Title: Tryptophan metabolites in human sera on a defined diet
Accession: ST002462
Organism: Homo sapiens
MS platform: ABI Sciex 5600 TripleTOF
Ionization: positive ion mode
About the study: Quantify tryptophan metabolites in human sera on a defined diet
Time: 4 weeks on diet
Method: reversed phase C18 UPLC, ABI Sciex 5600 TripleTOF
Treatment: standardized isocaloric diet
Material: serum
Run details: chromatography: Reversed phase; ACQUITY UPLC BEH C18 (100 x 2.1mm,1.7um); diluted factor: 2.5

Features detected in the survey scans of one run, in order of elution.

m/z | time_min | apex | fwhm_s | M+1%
101.949 | 7.02 | 1.3e2 | 16 | -
102.019 | 7.02 | 1.2e2 | 11 | -
128.981 | 7.02 | 1.1e2 | 21 | -
383.333 | 7.02 | 9.5e1 | 18 | -
305.188 | 7.02 | 9.4e1 | 21 | -
180.119 | 7.02 | 7.8e1 | 16 | -
191.955 | 7.02 | 7.4e1 | 41 | -
159.079 | 7.02 | 6.8e1 | 14 | -
139.051 | 7.02 | 5.7e1 | 30 | -
197.931 | 7.02 | 5.5e1 | 18 | -
149.058 | 7.06 | 2.3e2 | 9 | -
223.155 | 7.06 | 7.5e1 | 23 | -
103.963 | 7.06 | 6.7e1 | 51 | -
155.016 | 7.06 | 5.9e1 | 25 | -
200.116 | 7.06 | 3.8e1 | 18 | -
141.082 | 7.09 | 9.9e1 | 28 | -
85.001 | 7.09 | 8.7e1 | 78 | -
113.115 | 7.09 | 7.8e1 | 14 | -
309.167 | 7.09 | 7.3e1 | 18 | -
153.141 | 7.13 | 2.5e2 | 16 | -
226.166 | 7.13 | 6.3e1 | 14 | -
72.085 | 7.13 | 4.3e1 | 28 | -
124.051 | 7.21 | 6.0e1 | 37 | -
159.977 | 7.25 | 5.3e2 | 14 | -
391.273 | 7.25 | 5.2e2 | 11 | -
114.979 | 7.25 | 4.7e2 | 9 | -
369.290 | 7.25 | 3.8e2 | 14 | -
97.973 | 7.25 | 3.7e2 | 39 | -
118.096 | 7.25 | 3.7e2 | 74 | -
252.182 | 7.25 | 3.6e2 | 9 | -
199.114 | 7.25 | 2.9e2 | 23 | -
161.027 | 7.25 | 2.9e2 | 14 | -
237.135 | 7.25 | 2.5e2 | 23 | -
279.123 | 7.25 | 2.4e2 | 21 | -
115.948 | 7.25 | 2.1e2 | 14 | -
99.956 | 7.25 | 2.0e2 | 11 | -
213.134 | 7.25 | 2.0e2 | 39 | -
135.130 | 7.25 | 1.9e2 | 16 | -
392.330 | 7.25 | 1.8e2 | 14 | -
108.090 | 7.25 | 1.8e2 | 41 | -
